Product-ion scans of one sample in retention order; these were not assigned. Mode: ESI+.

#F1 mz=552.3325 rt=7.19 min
104.107 16
184.074 100
185.076 8
282.000 5
284.011 6
302.011 7
506.363 10
524.294 5
524.368 13
525.370 10

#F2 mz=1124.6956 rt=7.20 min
104.105 17
184.071 7
204.093 3
524.278 5
524.372 100
525.374 43
526.369 12
546.349 10
547.353 5

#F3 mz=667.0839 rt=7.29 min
102.088 5
184.076 17
255.931 5
362.216 6
393.969 7
414.925 5
540.014 6
622.031 100
623.030 10

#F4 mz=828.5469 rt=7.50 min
146.977 12
184.072 83
425.216 16
425.266 100
426.216 10
426.270 24
427.269 5
471.127 6
479.325 5
646.485 5

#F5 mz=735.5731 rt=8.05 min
184.072 77
343.182 4
379.281 100
380.283 35
381.291 6

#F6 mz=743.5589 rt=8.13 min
149.132 10
184.072 38
251.144 7
259.040 7
261.041 9
265.251 18
266.253 9
379.275 18
601.520 18
743.560 100

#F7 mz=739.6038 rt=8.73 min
130.087 7
137.136 9
184.077 13
344.232 5
379.141 5
381.296 100
382.299 28
383.305 5
599.497 5
601.494 7

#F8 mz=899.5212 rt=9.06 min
104.112 10
184.073 14
268.000 46
269.003 10
283.995 100
305.986 23
523.229 16
562.260 31
599.497 41
600.499 19

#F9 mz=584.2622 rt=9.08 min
213.102 5
226.103 9
227.115 11
269.109 5
271.146 8
286.130 39
287.137 9
297.120 6
299.137 100
300.141 21

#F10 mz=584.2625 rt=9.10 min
211.088 3
227.117 5
271.111 8
271.139 4
286.131 32
287.134 5
299.139 100
300.143 19

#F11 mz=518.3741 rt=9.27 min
143.081 4
197.129 4
305.131 34
306.136 11
361.191 100
362.196 37
417.256 36
418.255 15
473.320 12
474.332 6

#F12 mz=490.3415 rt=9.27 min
229.098 4
249.062 7
305.131 55
306.128 13
361.192 100
362.193 19
417.258 23
418.248 6
419.243 5
473.325 5

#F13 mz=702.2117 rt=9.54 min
223.064 40
225.047 20
285.010 39
299.062 49
355.071 100
356.074 29
357.069 25
359.029 35
361.023 17
371.099 18

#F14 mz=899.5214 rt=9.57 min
184.071 27
268.002 47
283.999 100
303.986 21
305.978 29
313.271 22
562.264 38
563.261 19
596.283 15
599.503 41

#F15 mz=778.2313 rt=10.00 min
184.072 100
223.062 14
297.085 15
299.058 14
355.064 19
371.099 32
372.105 17
373.093 20
429.086 12
430.088 13

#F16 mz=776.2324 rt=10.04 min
184.076 22
223.064 52
285.009 28
299.063 50
355.068 100
356.071 35
359.029 44
360.037 16
371.102 35
373.089 18

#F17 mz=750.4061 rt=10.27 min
184.068 10
386.155 5
629.734 5
709.265 6
709.381 100
710.259 6
710.385 48
711.379 48
712.394 13
712.501 6

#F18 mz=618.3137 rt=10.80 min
219.912 23
435.839 22
521.221 100
522.224 29
523.216 51
540.022 25
577.281 37
578.285 22

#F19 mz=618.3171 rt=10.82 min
315.056 37
333.063 100
333.950 16
415.964 24
455.985 17
477.991 13
521.220 32
522.221 18
523.227 27
540.004 21

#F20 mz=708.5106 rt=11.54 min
439.201 8
495.265 76
496.268 18
551.329 100
552.336 29
607.387 79
608.391 35
609.403 10
663.451 59
664.460 20

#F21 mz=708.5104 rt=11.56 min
495.266 74
496.269 25
551.328 100
552.329 37
553.336 9
607.390 88
608.397 33
609.394 10
663.451 55
664.457 25

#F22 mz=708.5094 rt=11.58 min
439.202 11
495.264 67
496.267 22
551.327 100
552.330 37
607.389 85
608.393 36
609.394 8
663.453 59
664.456 25

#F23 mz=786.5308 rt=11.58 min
122.082 8
122.098 12
123.106 6
124.059 7
124.088 100
164.008 12
179.005 5
184.073 94
607.401 9
663.452 13

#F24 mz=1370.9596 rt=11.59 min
663.397 5
663.445 26
664.454 10
665.477 7
708.366 4
708.515 100
709.421 5
709.513 51
710.502 7

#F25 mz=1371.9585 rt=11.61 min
663.451 22
664.476 7
665.447 5
708.388 7
708.517 100
709.513 47
710.526 12
711.511 5

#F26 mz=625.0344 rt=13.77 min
393.970 3
475.996 5
477.991 5
540.005 14
558.017 5
622.029 100
623.032 24

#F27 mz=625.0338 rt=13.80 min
393.969 4
475.997 3
477.993 6
540.009 16
558.020 4
622.032 100
623.033 26

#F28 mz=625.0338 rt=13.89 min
455.986 3
475.996 3
477.991 6
540.006 16
541.008 3
558.018 5
622.029 100
623.033 24

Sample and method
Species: Mus musculus
Mass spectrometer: maXis
Sample: material: liver; treatment: antibiotics and bile acid gavage
Study: Antibiotic Mice Liver data
